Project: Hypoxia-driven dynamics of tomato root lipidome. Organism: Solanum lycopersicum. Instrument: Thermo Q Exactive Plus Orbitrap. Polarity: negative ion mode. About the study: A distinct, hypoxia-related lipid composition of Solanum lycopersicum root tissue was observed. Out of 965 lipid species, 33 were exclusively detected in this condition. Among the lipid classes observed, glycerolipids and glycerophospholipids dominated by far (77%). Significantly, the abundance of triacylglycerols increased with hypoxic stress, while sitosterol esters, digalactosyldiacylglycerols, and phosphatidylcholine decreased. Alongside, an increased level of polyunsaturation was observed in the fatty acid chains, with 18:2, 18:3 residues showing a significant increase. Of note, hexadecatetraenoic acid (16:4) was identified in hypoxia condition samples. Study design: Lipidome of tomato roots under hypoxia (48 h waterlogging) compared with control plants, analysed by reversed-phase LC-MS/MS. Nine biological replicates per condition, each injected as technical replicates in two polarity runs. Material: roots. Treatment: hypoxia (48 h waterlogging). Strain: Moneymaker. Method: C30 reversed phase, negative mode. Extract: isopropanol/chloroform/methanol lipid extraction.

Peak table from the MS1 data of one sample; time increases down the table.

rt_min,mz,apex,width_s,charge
0.91,222.868,4.1e5,6,-
0.91,226.012,4.0e5,8,-
0.91,256.903,3.9e5,9,-
0.91,329.088,3.7e5,13,-
0.91,179.055,3.5e5,14,-
0.91,250.057,3.2e5,8,-
0.91,259.023,3.1e5,6,-
0.91,119.946,2.9e5,6,-
0.91,115.002,2.8e5,22,-
0.91,217.029,2.7e5,8,-
0.91,302.066,2.7e5,6,-
0.91,382.849,2.7e5,6,-
0.91,324.890,2.6e5,8,-
0.91,357.109,2.3e5,14,-
0.91,417.213,2.2e5,13,-
0.91,417.153,2.1e5,6,-
0.91,400.909,2.0e5,9,-
0.91,357.120,2.0e5,11,-
0.91,287.091,2.0e5,8,-
0.91,397.127,2.0e5,9,-
0.91,369.132,1.9e5,6,-
0.91,461.163,1.9e5,8,-
0.91,240.890,1.8e5,8,-
0.91,297.111,1.8e5,6,-
0.91,364.096,1.7e5,6,-
0.91,458.868,1.6e5,6,-
0.91,338.154,1.6e5,8,-
0.91,356.200,1.6e5,8,-
0.91,137.034,1.5e5,10,-
0.91,269.025,1.4e5,9,-
0.91,289.018,1.0e5,6,-
0.93,329.118,3.2e5,6,-
0.93,319.059,3.2e5,6,-
0.93,134.864,2.2e5,24,-
0.96,156.915,4.3e5,6,-
0.96,379.125,4.2e5,11,-
0.96,112.981,3.9e5,17,-
0.96,261.134,3.7e5,14,-
0.96,255.091,3.7e5,8,-
0.96,249.061,3.3e5,11,-
0.96,321.146,3.3e5,13,-
0.96,167.034,2.7e5,13,-
0.96,281.106,2.6e5,8,-
0.96,161.044,2.5e5,11,-
0.96,254.917,2.2e5,6,-
0.96,154.992,2.0e5,11,-
0.96,203.056,2.0e5,14,-
0.96,309.098,1.9e5,11,-
0.96,187.060,1.9e5,11,-
0.96,204.051,1.9e5,8,-
0.96,257.088,1.8e5,8,-
0.96,281.077,1.4e5,8,-
0.99,287.002,5.2e5,9,-
0.99,227.071,5.0e5,9,-
0.99,149.023,4.6e5,14,-
0.99,328.118,4.6e5,14,-
0.99,474.177,3.7e5,14,1
0.99,229.108,3.7e5,8,-
0.99,186.929,3.7e5,8,-
0.99,213.076,3.7e5,14,-
0.99,357.192,3.6e5,10,-
0.99,423.091,3.6e5,11,-
0.99,145.040,3.6e5,6,-
0.99,238.072,3.6e5,8,-
0.99,295.067,3.6e5,8,-
0.99,231.087,3.2e5,14,-
0.99,283.118,3.2e5,14,-
0.99,203.092,3.2e5,13,-
0.99,407.156,3.2e5,9,-
0.99,265.120,3.2e5,9,-
0.99,189.076,3.0e5,13,-
0.99,291.135,2.9e5,11,-
0.99,241.108,2.8e5,11,-
0.99,279.135,2.6e5,8,-
0.99,259.119,2.5e5,11,-
0.99,143.034,2.4e5,16,-
0.99,232.935,2.4e5,6,-
0.99,521.124,2.4e5,13,-
0.99,223.074,2.2e5,8,-
0.99,301.129,2.1e5,14,-
0.99,271.119,2.1e5,6,-
0.99,224.092,1.9e5,8,-
0.99,427.182,1.9e5,13,-
0.99,415.197,1.8e5,13,-
0.99,193.050,1.7e5,9,-
0.99,247.119,1.6e5,13,-
0.99,101.023,1.5e5,18,-
0.99,167.070,1.4e5,24,-
0.99,169.050,1.4e5,13,-
0.99,175.060,1.2e5,12,-
0.99,223.045,1.1e5,22,-
1.01,147.065,5.1e5,13,-
1.01,228.160,4.9e5,8,-
1.01,215.092,4.9e5,11,-
1.01,225.113,4.7e5,9,-
1.01,175.097,4.6e5,8,-
1.01,257.139,4.5e5,13,-
1.01,271.155,4.3e5,9,-
1.01,239.092,3.8e5,8,-
1.01,611.255,3.7e5,8,-
1.01,257.103,3.7e5,8,-
1.01,167.107,3.7e5,6,-
1.01,394.187,3.6e5,10,-
1.01,165.055,3.6e5,8,-
1.01,103.039,3.6e5,9,-
1.01,569.245,3.5e5,10,-
1.01,497.224,3.5e5,6,-
1.01,143.070,3.5e5,13,-
1.01,216.909,3.3e5,6,-
1.01,245.139,3.3e5,14,-
1.01,177.055,3.3e5,8,-
1.01,156.065,3.2e5,6,-
1.01,147.044,3.1e5,13,-
1.01,273.171,3.1e5,9,-
1.01,479.213,2.9e5,8,-
1.01,136.039,2.9e5,9,-
1.01,231.123,2.8e5,8,-
1.01,207.066,2.8e5,11,-
1.01,214.144,2.7e5,11,-
1.01,209.081,2.7e5,6,-
1.01,273.134,2.7e5,11,-
1.01,551.234,2.7e5,6,-
1.01,343.213,2.7e5,18,-
1.01,279.127,2.6e5,16,-
1.01,331.105,2.4e5,14,-
1.01,253.093,2.3e5,14,-
1.01,325.166,2.2e5,16,-
1.01,327.181,2.1e5,6,-
1.01,154.013,2.1e5,15,-
1.01,161.081,2.0e5,9,-
1.01,245.103,1.9e5,13,-
1.01,155.070,1.9e5,9,-
1.01,183.065,1.7e5,16,-
1.01,218.049,1.6e5,6,-
1.01,202.108,1.6e5,6,-
1.01,297.134,1.5e5,8,-
1.01,517.156,1.5e5,13,-
1.01,289.166,1.5e5,13,-
1.01,373.187,1.4e5,11,-
1.01,281.141,1.4e5,24,-
1.01,162.019,1.3e5,16,-
1.04,425.182,5.0e5,9,-
1.04,197.081,4.8e5,11,-
1.04,183.102,4.6e5,9,-
1.04,194.927,4.0e5,5,-
1.04,279.160,3.2e5,13,-
1.04,231.160,3.0e5,14,-
1.04,181.086,2.9e5,9,-
1.04,366.229,2.7e5,6,-
1.04,118.050,2.7e5,6,-
1.04,125.096,2.3e5,11,-
1.04,321.171,2.3e5,11,-
1.04,299.186,2.2e5,9,-
1.04,323.150,2.0e5,6,-
1.04,311.150,2.0e5,11,-
1.04,155.107,2.0e5,6,-
1.04,295.140,1.9e5,11,-
1.04,385.188,1.8e5,8,-
1.04,127.075,1.8e5,13,-
1.04,431.229,1.8e5,13,-
1.04,341.160,1.7e5,9,-
1.04,347.171,1.3e5,9,-
1.04,193.035,1.1e5,30,-
1.07,150.001,5.2e5,9,-
1.07,232.043,4.8e5,9,-
1.07,130.086,3.4e5,10,-
1.07,120.011,2.6e5,6,-
1.07,271.028,2.4e5,6,-
1.07,153.091,1.9e5,11,-
1.07,301.202,1.8e5,11,-
1.07,217.144,1.7e5,13,-
1.07,105.018,1.6e5,16,-
1.07,171.946,1.4e5,24,-
1.09,711.360,5.1e5,6,-
1.09,229.144,5.0e5,14,-
1.09,311.187,4.3e5,14,-
1.09,152.034,3.8e5,9,-
1.09,199.133,3.6e5,13,-
1.09,185.117,3.3e5,11,-
1.09,491.159,2.9e5,5,-
1.09,305.118,2.4e5,11,-
1.09,207.050,2.1e5,26,-
1.09,277.145,1.7e5,8,-
1.09,371.207,1.5e5,13,-
1.09,197.118,1.4e5,16,-
1.12,333.171,4.2e5,11,-
1.12,112.982,2.8e5,16,-
1.12,307.191,2.6e5,16,-
1.12,174.040,2.3e5,10,-
1.12,303.145,2.1e5,13,-
1.12,471.223,1.8e5,8,-
1.12,346.202,1.6e5,10,-
1.12,164.071,1.3e5,10,-
1.12,511.127,1.2e5,6,-
1.12,197.154,1.2e5,6,-
1.15,295.155,5.1e5,16,1
1.15,243.160,4.9e5,16,-
1.15,146.922,3.9e5,13,-
1.15,617.282,3.4e5,8,-
1.15,337.127,3.3e5,10,-
1.15,551.180,3.0e5,8,-
1.15,340.213,2.8e5,10,-
1.15,539.122,2.4e5,8,-
1.15,538.114,2.4e5,6,-
1.15,209.154,2.0e5,11,-
1.15,268.156,1.7e5,10,-
1.15,421.208,1.7e5,6,-
1.15,329.197,1.6e5,14,-
1.15,318.192,1.5e5,6,-
1.15,647.344,1.3e5,6,-
1.15,128.034,1.2e5,13,-
1.15,304.061,1.1e5,14,-
1.15,323.223,1.1e5,10,-
1.15,130.050,9.6e4,11,-
1.15,295.191,8.0e4,8,-
1.17,225.149,5.2e5,10,-
1.17,381.153,4.0e5,13,1
1.17,263.165,3.4e5,8,-
1.17,315.181,3.3e5,14,-
1.17,313.239,3.2e5,16,-
1.17,392.093,3.0e5,6,-
1.17,211.133,2.7e5,18,-
1.17,257.176,2.5e5,11,-
1.17,281.176,2.4e5,14,-
1.17,795.275,2.4e5,10,-
1.17,269.176,2.4e5,11,-
1.17,423.164,2.3e5,8,-
1.17,207.138,2.2e5,11,-
1.17,101.059,2.2e5,19,-
1.17,224.092,2.2e5,8,-
1.17,367.085,2.2e5,11,-
1.17,283.192,2.0e5,11,-
1.17,305.176,1.9e5,11,-
1.17,314.161,1.6e5,6,-
1.17,213.149,1.6e5,11,-
1.17,285.207,1.5e5,13,-
1.17,412.083,1.3e5,13,-
1.17,352.213,1.2e5,10,-
1.17,177.091,1.2e5,11,-
1.17,351.218,1.0e5,10,-
1.17,287.223,9.4e4,14,-
1.20,397.148,4.7e5,11,1
1.20,201.149,3.8e5,10,-
1.20,357.228,3.6e5,6,-
1.20,172.829,3.1e5,10,-
1.20,394.296,2.9e5,10,1
1.20,296.150,2.5e5,11,-
1.20,399.202,2.5e5,8,-
1.20,531.302,2.5e5,8,-
1.20,361.133,2.1e5,10,-
1.20,127.039,1.2e5,42,-
1.20,245.176,1.0e5,6,-
1.20,428.070,7.6e4,10,-
1.20,534.284,7.2e4,8,-
1.23,122.897,5.2e5,10,-
1.23,168.835,4.3e5,11,-
1.23,382.239,4.0e5,8,1
1.23,194.082,3.8e5,8,-
1.23,165.836,2.3e5,8,-
1.23,428.244,2.1e5,5,-
1.23,215.165,1.7e5,18,-
1.23,271.191,1.4e5,19,-
1.23,303.137,1.1e5,10,-
1.23,431.149,1.1e5,14,-
1.23,158.968,1.0e5,18,-
1.23,154.062,9.8e4,8,-
1.25,215.084,4.2e5,8,-
1.25,303.973,1.4e5,6,-
1.25,397.196,1.3e5,8,-
1.25,179.891,9.4e4,24,-
1.25,195.930,6.6e4,48,-
1.28,278.025,3.9e5,17,-
1.28,179.029,2.9e5,8,-
1.28,179.113,2.1e5,13,-
1.28,293.101,1.9e5,19,-
1.28,217.081,1.1e5,8,-
1.28,179.117,1.1e5,14,-
1.28,174.828,1.1e5,18,-
1.28,319.132,8.8e4,11,-
1.28,350.992,8.6e4,8,-
1.28,173.868,7.0e4,11,-
1.28,349.994,6.9e4,13,-
1.28,489.322,6.8e4,16,-
1.28,346.994,6.1e4,11,-
1.28,150.933,5.9e4,89,-
1.28,351.994,5.4e4,16,-
1.30,146.922,4.3e5,11,-
1.30,249.149,2.5e5,26,-
1.30,355.213,2.0e5,30,-
1.30,369.153,1.8e5,18,-
1.30,112.988,1.2e5,24,-
1.30,312.146,6.2e4,8,-
1.33,411.148,1.0e5,26,-
1.33,207.836,8.6e4,10,-
1.36,150.915,5.2e4,13,-
1.36,155.034,4.9e4,27,-
1.38,554.170,5.1e5,24,1
1.38,541.102,2.2e5,27,-
1.38,334.166,1.9e5,27,-
1.38,660.342,1.6e5,16,-
1.38,430.164,1.4e5,10,-
1.38,115.915,1.1e5,14,-
1.38,391.260,9.1e4,8,-
1.38,106.917,8.5e4,45,-
1.38,262.030,6.5e4,13,-
1.38,279.026,5.6e4,13,-
1.41,146.922,4.3e5,281,-
1.41,196.921,1.8e5,235,-
1.41,661.325,1.4e5,13,-
1.41,195.924,6.2e4,13,-
1.44,193.931,1.0e5,34,-
1.44,294.216,8.7e4,27,-
1.44,253.181,6.9e4,29,-
1.44,116.931,6.9e4,11,-
1.44,203.936,5.8e4,10,-
1.44,193.038,5.3e4,13,-
1.46,310.178,2.3e5,8,-
1.46,115.879,1.3e5,18,-
1.46,413.078,6.1e4,6,-
1.49,239.067,1.4e5,22,-
1.49,568.389,8.8e4,6,-
1.49,279.164,5.6e4,11,-
1.49,265.009,5.2e4,11,-
1.52,454.130,1.1e5,24,-
1.52,158.967,1.1e5,27,-
1.52,325.238,5.7e4,14,-
1.52,459.133,5.6e4,22,-
1.52,150.939,5.0e4,86,-
1.52,350.046,4.9e4,13,-
1.54,302.046,4.1e5,16,1
1.54,217.853,1.8e5,101,-
1.54,115.961,1.5e5,24,-
1.54,144.928,9.3e4,8,-
1.54,258.057,8.2e4,14,-
1.54,286.051,7.5e4,13,-
1.54,305.049,6.5e4,14,-
1.54,157.122,6.4e4,19,-
1.54,323.223,6.3e4,37,-
1.60,182.988,1.6e5,29,-
1.60,396.088,6.5e4,19,-
1.63,267.196,8.0e4,24,-
1.63,542.104,6.3e4,26,-
1.65,421.227,1.9e5,16,1
1.65,116.923,8.8e4,16,-
1.65,481.202,6.8e4,13,-
1.65,218.852,6.0e4,34,-
1.65,107.925,5.9e4,69,-
1.68,180.973,3.5e5,97,-
1.68,147.920,3.4e5,69,-
1.68,462.216,1.9e5,21,1
1.68,315.254,1.7e5,29,-
1.68,151.988,1.5e5,93,-
1.68,314.861,9.9e4,19,-
1.68,152.977,6.1e4,77,-
1.68,489.788,5.8e4,11,-
1.68,207.931,5.7e4,32,-
1.68,335.150,5.6e4,27,-
1.68,150.915,5.5e4,59,-
1.68,108.933,5.3e4,72,-
1.70,562.315,4.9e5,22,-
1.70,293.212,3.6e5,27,-
1.70,442.180,2.5e5,29,1
1.70,416.227,2.4e5,22,-
1.70,317.133,2.2e5,18,1
1.70,302.234,2.2e5,21,1
1.70,115.915,1.8e5,19,-
1.70,316.062,1.8e5,19,1
1.70,178.977,1.3e5,51,-
1.70,116.923,1.3e5,30,-
1.70,158.909,1.1e5,27,-
1.70,536.299,1.0e5,22,1
1.70,229.181,9.0e4,29,-
1.70,362.971,8.7e4,22,-
1.70,383.093,7.1e4,21,-
1.70,448.247,6.3e4,22,-
1.70,132.927,5.5e4,16,-
1.70,100.899,5.1e4,35,-
1.70,200.919,4.9e4,13,-
1.70,265.181,4.9e4,29,-
1.73,160.934,3.0e5,172,-
1.73,351.221,2.8e5,8,1
1.73,206.972,2.1e5,118,-
1.73,162.892,1.0e5,50,-
1.73,297.171,9.8e4,22,-
1.73,339.233,9.7e4,59,-
1.73,144.959,8.8e4,40,-
1.73,277.144,8.4e4,24,-
1.76,271.064,2.7e5,19,-
1.76,299.150,2.2e5,21,-
1.76,115.879,1.9e5,26,-
1.76,158.968,1.5e5,24,-
1.76,116.924,1.4e5,8,-
1.76,158.969,1.2e5,18,-
1.76,275.169,1.2e5,32,-
1.76,116.886,9.2e4,37,-
1.76,100.929,5.5e4,61,-
1.79,397.226,3.1e5,10,1
1.79,115.915,2.4e5,25,-
1.79,144.916,1.4e5,73,-
1.79,563.318,1.4e5,24,-
